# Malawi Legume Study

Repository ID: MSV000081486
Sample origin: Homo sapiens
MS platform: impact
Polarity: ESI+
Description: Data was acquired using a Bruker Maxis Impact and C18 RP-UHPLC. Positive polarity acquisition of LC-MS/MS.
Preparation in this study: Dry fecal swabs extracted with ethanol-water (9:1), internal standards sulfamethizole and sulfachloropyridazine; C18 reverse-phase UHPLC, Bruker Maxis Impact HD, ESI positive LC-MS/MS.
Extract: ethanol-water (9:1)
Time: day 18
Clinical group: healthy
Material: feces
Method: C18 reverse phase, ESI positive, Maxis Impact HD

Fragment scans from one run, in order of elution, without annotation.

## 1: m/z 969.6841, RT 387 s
1) (134.9758,0.57)
2) (500.2697,0.57)
3) (594.9925,0.62)
4) (607.4083,0.83)
5) (636.3482,0.62)
6) (662.9950,0.76)
7) (713.7784,0.67)
8) (824.7391,0.62)
9) (854.9963,0.95)
10) (880.0135,1.00)

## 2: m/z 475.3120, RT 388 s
1) (76.0370,0.08)
2) (117.0929,0.21)
3) (175.1294,0.15)
4) (199.1068,0.08)
5) (235.0150,0.09)
6) (253.1255,0.12)
7) (399.8478,0.11)
8) (472.4030,0.12)
9) (473.3452,1.00)
10) (475.3055,0.25)

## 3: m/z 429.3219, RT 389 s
1) (113.9962,0.09)
2) (203.0808,0.08)
3) (215.0172,0.08)
4) (258.0426,0.09)
5) (275.0202,0.09)
6) (292.1493,0.08)
7) (293.2024,0.08)
8) (369.3263,0.13)
9) (408.0677,0.09)
10) (429.3185,1.00)

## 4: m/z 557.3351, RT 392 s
1) (197.0016,0.12)
2) (226.9556,0.09)
3) (232.9429,0.09)
4) (265.0718,0.11)
5) (303.1204,0.10)
6) (314.2734,0.09)
7) (466.3195,0.10)
8) (505.2694,0.10)
9) (534.0529,0.13)
10) (557.3298,1.00)

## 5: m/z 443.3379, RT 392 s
1) (80.9452,0.11)
2) (109.0231,0.10)
3) (153.0844,0.10)
4) (155.0137,0.18)
5) (265.7016,0.10)
6) (357.2021,0.12)
7) (359.0655,0.14)
8) (363.0562,0.09)
9) (405.2054,0.11)
10) (443.3392,1.00)

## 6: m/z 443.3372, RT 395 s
1) (130.0546,0.09)
2) (155.0104,0.08)
3) (162.1136,0.08)
4) (172.9568,0.07)
5) (173.0198,0.07)
6) (229.0484,0.07)
7) (334.1897,0.11)
8) (379.0830,0.09)
9) (415.3080,0.11)
10) (443.3379,1.00)

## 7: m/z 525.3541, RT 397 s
1) (106.0494,0.09)
2) (184.0768,0.08)
3) (186.1326,0.09)
4) (244.1367,0.08)
5) (339.2915,0.11)
6) (341.3070,0.39)
7) (342.3132,0.16)
8) (411.0942,0.08)
9) (508.3076,0.08)
10) (525.3503,1.00)

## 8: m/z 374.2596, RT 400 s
1) (130.9996,0.07)
2) (149.0128,0.27)
3) (167.0216,0.10)
4) (206.1272,0.17)
5) (223.0505,0.06)
6) (243.1429,0.13)
7) (264.2428,0.06)
8) (337.2066,0.22)
9) (355.2108,0.08)
10) (374.2612,1.00)

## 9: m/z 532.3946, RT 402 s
1) (148.0422,0.03)
2) (171.0510,0.03)
3) (200.9652,0.03)
4) (233.0804,0.03)
5) (260.0772,0.03)
6) (327.2010,0.03)
7) (418.3801,0.04)
8) (516.3251,0.03)
9) (530.4490,0.03)
10) (532.3947,1.00)

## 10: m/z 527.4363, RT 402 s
1) (89.0598,0.69)
2) (133.0843,0.31)
3) (184.0708,0.88)
4) (327.2011,0.90)
5) (341.3059,1.00)
6) (342.3108,0.66)
7) (421.2738,0.32)
8) (524.3837,0.28)
9) (525.3506,0.90)
10) (525.8563,0.41)

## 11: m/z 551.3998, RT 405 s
1) (131.0042,0.05)
2) (197.1226,0.06)
3) (337.2070,0.24)
4) (338.1985,0.06)
5) (355.2159,0.06)
6) (374.2581,1.00)
7) (374.7624,0.42)
8) (375.2629,0.10)
9) (394.7768,0.05)
10) (395.2773,0.06)

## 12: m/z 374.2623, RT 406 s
1) (109.1037,0.14)
2) (121.0993,0.14)
3) (149.1277,0.15)
4) (167.0246,0.19)
5) (206.1310,0.15)
6) (224.0452,0.15)
7) (245.2335,0.28)
8) (337.2072,0.53)
9) (352.2214,0.20)
10) (374.2628,1.00)

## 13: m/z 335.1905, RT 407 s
1) (112.9631,0.85)
2) (121.0985,0.66)
3) (183.1134,0.85)
4) (204.8952,0.83)
5) (227.0581,0.61)
6) (279.0927,0.83)
7) (290.0778,0.61)
8) (317.1922,0.66)
9) (333.1141,0.66)
10) (333.1580,1.00)

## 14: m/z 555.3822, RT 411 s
1) (140.9345,0.12)
2) (162.9081,0.17)
3) (223.0899,0.14)
4) (285.2160,0.15)
5) (350.3115,0.17)
6) (450.1386,0.20)
7) (502.5715,0.17)
8) (508.0784,0.15)
9) (553.5563,0.21)
10) (555.3873,1.00)

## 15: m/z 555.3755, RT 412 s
1) (81.0297,0.27)
2) (116.0627,0.24)
3) (124.9365,0.24)
4) (219.9844,0.21)
5) (244.1671,0.22)
6) (331.2239,0.20)
7) (389.2504,0.20)
8) (446.0427,0.23)
9) (517.2122,0.22)
10) (555.3784,1.00)

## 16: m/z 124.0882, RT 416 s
1) (84.9540,0.05)
2) (118.5399,0.10)
3) (124.0868,1.00)

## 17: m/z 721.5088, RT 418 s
1) (140.0728,0.07)
2) (184.0736,0.25)
3) (204.1703,0.08)
4) (267.1867,0.07)
5) (450.8253,0.08)
6) (495.9862,0.08)
7) (584.5449,0.07)
8) (678.5470,0.08)
9) (719.5026,0.07)
10) (721.5069,1.00)

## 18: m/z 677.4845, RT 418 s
1) (184.0710,0.10)
2) (186.0766,0.05)
3) (269.1764,0.05)
4) (459.1573,0.05)
5) (536.5493,0.06)
6) (537.4979,0.18)
7) (538.5187,0.16)
8) (539.5239,0.07)
9) (624.0791,0.05)
10) (677.4848,1.00)

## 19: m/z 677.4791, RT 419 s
1) (184.0750,0.41)
2) (225.0178,0.08)
3) (240.9731,0.09)
4) (313.2617,0.08)
5) (471.1783,0.08)
6) (531.0274,0.11)
7) (536.5438,0.08)
8) (537.4894,0.28)
9) (538.5156,0.23)
10) (677.4824,1.00)

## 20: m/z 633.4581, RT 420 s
1) (137.1077,0.04)
2) (169.0788,0.04)
3) (189.0521,0.04)
4) (223.0976,0.04)
5) (274.1016,0.06)
6) (291.9426,0.03)
7) (348.2978,0.03)
8) (351.1635,0.04)
9) (617.5900,0.03)
10) (633.4566,1.00)

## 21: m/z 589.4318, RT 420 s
1) (299.1434,0.04)
2) (301.1269,0.05)
3) (303.1661,0.05)
4) (304.1712,0.03)
5) (313.3332,0.03)
6) (343.1690,0.05)
7) (457.3523,0.03)
8) (515.0230,0.04)
9) (586.3281,0.03)
10) (589.4335,1.00)

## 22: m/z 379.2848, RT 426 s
1) (115.1162,0.08)
2) (154.9369,0.07)
3) (181.0850,0.14)
4) (261.2505,0.07)
5) (273.1012,0.07)
6) (336.1937,0.06)
7) (339.1684,0.13)
8) (343.1988,0.16)
9) (361.2001,0.10)
10) (379.2871,1.00)

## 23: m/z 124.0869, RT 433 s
1) (115.9546,0.05)
2) (124.0868,1.00)

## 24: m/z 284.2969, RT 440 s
1) (80.9476,0.09)
2) (85.0268,0.06)
3) (85.1011,0.06)
4) (97.0649,0.06)
5) (125.1362,0.06)
6) (195.1223,0.09)
7) (212.8766,0.07)
8) (223.8965,0.06)
9) (242.2912,0.06)
10) (284.2977,1.00)

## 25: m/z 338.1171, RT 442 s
1) (99.0771,0.45)
2) (167.1463,0.79)
3) (204.0427,1.00)
4) (204.8910,0.57)
5) (241.1656,0.83)
6) (292.0137,0.67)
7) (300.6870,0.38)
8) (320.2964,0.64)

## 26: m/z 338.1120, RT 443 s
1) (174.0864,0.23)
2) (281.8468,0.14)
3) (286.9973,0.15)
4) (319.2301,0.15)
5) (338.1099,1.00)

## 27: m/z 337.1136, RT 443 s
1) (120.9976,0.05)
2) (149.0218,0.06)
3) (159.0244,0.04)
4) (227.1208,0.05)
5) (289.1414,0.05)
6) (318.2407,0.06)
7) (335.3103,0.05)
8) (337.1086,1.00)

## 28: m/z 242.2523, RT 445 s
1) (85.1016,0.67)
2) (90.9748,0.75)
3) (111.1161,0.72)
4) (135.9693,0.78)
5) (162.1145,0.78)
6) (172.1689,0.61)
7) (217.9593,0.72)
8) (227.1529,1.00)
9) (240.1673,0.50)

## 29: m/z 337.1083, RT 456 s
1) (85.0643,0.08)
2) (85.0999,0.06)
3) (153.1233,0.05)
4) (170.1571,0.07)
5) (189.0110,0.06)
6) (207.1146,0.11)
7) (266.2518,0.08)
8) (292.8965,0.06)
9) (321.3223,0.08)
10) (337.1074,1.00)

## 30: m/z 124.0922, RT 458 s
1) (116.9689,1.00)

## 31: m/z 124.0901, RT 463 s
1) (115.9635,0.04)
2) (116.9729,0.11)
3) (124.0866,1.00)

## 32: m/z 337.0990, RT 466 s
1) (218.9201,0.58)
2) (222.0390,0.44)
3) (273.0477,0.33)
4) (331.1844,0.40)
5) (335.3198,1.00)

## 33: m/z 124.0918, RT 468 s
1) (115.9663,1.00)

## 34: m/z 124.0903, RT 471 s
1) (115.9675,0.04)
2) (116.9752,0.03)
3) (124.0868,1.00)

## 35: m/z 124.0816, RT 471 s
1) (101.9475,0.93)
2) (108.0818,1.00)
3) (115.9634,0.78)

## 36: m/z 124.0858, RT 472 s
1) (84.0524,0.04)
2) (85.8599,0.03)
3) (124.0872,1.00)

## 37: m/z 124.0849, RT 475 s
1) (123.0435,0.02)
2) (123.0895,0.11)
3) (123.9015,0.02)
4) (124.0866,1.00)

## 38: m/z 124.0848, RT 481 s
1) (83.0589,0.04)
2) (102.9527,0.04)
3) (115.9637,0.06)
4) (124.0865,1.00)

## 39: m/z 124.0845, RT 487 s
1) (83.0590,0.04)
2) (84.0452,0.03)
3) (115.9612,0.03)
4) (124.0874,1.00)

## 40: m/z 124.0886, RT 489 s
1) (83.0594,0.02)
2) (116.9735,0.02)
3) (122.0957,0.04)
4) (124.0869,1.00)

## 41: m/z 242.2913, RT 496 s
1) (85.1017,0.61)
2) (133.9773,1.00)
3) (159.0863,0.46)
4) (161.0778,0.46)
5) (182.8892,0.46)
6) (190.1123,0.44)

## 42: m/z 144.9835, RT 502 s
1) (116.9729,0.03)
2) (117.9824,0.04)
3) (121.9657,1.00)
4) (122.9706,0.04)
5) (123.9701,0.09)
6) (131.9590,0.11)
7) (144.9811,0.53)

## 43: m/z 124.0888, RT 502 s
1) (83.0583,0.03)
2) (105.9521,0.01)
3) (115.9622,0.01)
4) (116.9703,0.02)
5) (124.0869,1.00)

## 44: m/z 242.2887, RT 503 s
1) (99.1135,0.52)
2) (125.0303,0.34)
3) (179.9895,0.58)
4) (184.8861,1.00)
5) (208.1122,0.32)
6) (224.1579,0.54)
7) (235.9459,0.38)

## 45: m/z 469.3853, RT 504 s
1) (125.1339,0.11)
2) (135.1192,0.09)
3) (162.9062,0.23)
4) (200.9374,0.09)
5) (284.8150,0.12)
6) (416.2699,0.11)
7) (428.9858,0.08)
8) (467.7714,0.09)
9) (467.8271,0.14)
10) (469.3914,1.00)

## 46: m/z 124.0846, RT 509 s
1) (83.0609,0.02)
2) (92.9470,0.02)
3) (96.0857,0.02)
4) (115.9677,0.02)
5) (116.9758,0.02)
6) (124.0871,1.00)

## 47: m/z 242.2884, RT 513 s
1) (85.1001,0.83)
2) (184.8931,1.00)
3) (186.8871,0.33)
4) (215.8995,0.46)

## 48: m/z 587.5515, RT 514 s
1) (184.8871,0.15)
2) (185.8946,0.16)
3) (191.9028,0.11)
4) (195.9686,0.11)
5) (216.9230,0.14)
6) (235.1534,0.11)
7) (299.1371,0.14)
8) (346.7891,0.13)
9) (506.6756,0.10)
10) (587.5510,1.00)

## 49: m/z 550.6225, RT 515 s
1) (140.0683,0.03)
2) (184.8879,0.02)
3) (268.3060,0.02)
4) (272.8954,0.02)
5) (282.2796,0.03)
6) (283.2834,0.03)
7) (296.3282,0.02)
8) (298.3461,0.03)
9) (384.7542,0.03)
10) (550.6279,1.00)

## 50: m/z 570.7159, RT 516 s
1) (81.0287,0.15)
2) (175.1398,0.20)
3) (184.8940,0.17)
4) (226.9529,0.16)
5) (255.1928,0.18)
6) (407.3250,0.14)
7) (556.4870,0.14)
8) (567.8724,0.18)
9) (568.5965,0.31)
10) (570.7202,1.00)

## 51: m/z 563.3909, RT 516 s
1) (184.8884,0.12)
2) (226.9519,0.30)
3) (282.2823,1.00)
4) (309.3307,0.16)
5) (310.3110,0.44)
6) (327.3365,0.28)
7) (446.7343,0.15)
8) (560.5125,0.17)
9) (561.1180,0.11)
10) (561.3949,0.24)

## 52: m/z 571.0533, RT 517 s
1) (141.0645,0.12)
2) (184.8941,0.47)
3) (283.2737,0.12)
4) (313.3166,0.13)
5) (325.2109,0.15)
6) (331.3485,0.12)
7) (527.3656,0.16)
8) (545.7753,0.18)
9) (569.4795,0.12)
10) (571.0517,1.00)

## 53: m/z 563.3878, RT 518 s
1) (186.1285,0.40)
2) (215.1450,0.42)
3) (282.2028,0.38)
4) (282.2794,0.90)
5) (284.8140,0.44)
6) (310.3103,1.00)
7) (560.5239,0.93)
8) (561.3088,0.47)
9) (561.3378,0.82)
10) (561.5135,0.43)

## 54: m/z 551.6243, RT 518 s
1) (80.9470,0.28)
2) (101.0592,0.22)
3) (233.1717,0.19)
4) (286.8466,0.19)
5) (296.3339,0.27)
6) (298.3466,1.00)
7) (299.3332,0.18)
8) (384.7280,0.21)
9) (464.8428,0.15)
10) (503.0614,0.18)

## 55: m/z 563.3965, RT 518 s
1) (117.0914,0.26)
2) (186.1246,0.24)
3) (281.2987,0.22)
4) (282.2817,0.66)
5) (283.2807,0.32)
6) (309.3249,0.20)
7) (310.3134,1.00)
8) (560.5205,0.52)
9) (561.3230,0.27)
10) (561.5278,0.24)

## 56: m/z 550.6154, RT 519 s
1) (80.9480,0.24)
2) (107.9682,0.15)
3) (108.0890,0.14)
4) (137.1059,0.12)
5) (175.1316,0.11)
6) (190.9010,0.14)
7) (284.2638,0.12)
8) (298.3508,1.00)
9) (299.3499,0.17)
10) (424.7383,0.11)

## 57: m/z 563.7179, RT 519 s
1) (117.0896,0.20)
2) (158.9644,0.22)
3) (168.0408,0.17)
4) (175.1400,0.26)
5) (284.8213,0.26)
6) (299.3113,0.26)
7) (310.3110,1.00)
8) (311.3161,0.18)
9) (560.5178,0.24)
10) (561.3280,0.23)

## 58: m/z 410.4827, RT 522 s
1) (147.0114,0.57)
2) (163.0515,0.64)
3) (243.8895,0.55)
4) (247.2326,0.45)
5) (337.2816,0.43)
6) (352.7963,0.40)
7) (371.1802,0.57)
8) (395.7283,0.60)
9) (395.7675,0.55)
10) (396.7627,1.00)

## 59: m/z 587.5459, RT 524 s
1) (80.9469,0.14)
2) (90.9767,0.09)
3) (157.0996,0.07)
4) (190.9078,0.05)
5) (208.1507,0.06)
6) (299.1397,0.13)
7) (419.7895,0.05)
8) (422.9780,0.06)
9) (553.9845,0.06)
10) (587.5427,1.00)

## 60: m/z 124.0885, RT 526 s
1) (83.0602,0.02)
2) (107.0587,0.03)
3) (114.0635,0.01)
4) (115.9318,0.02)
5) (116.9715,0.01)
6) (124.0869,1.00)
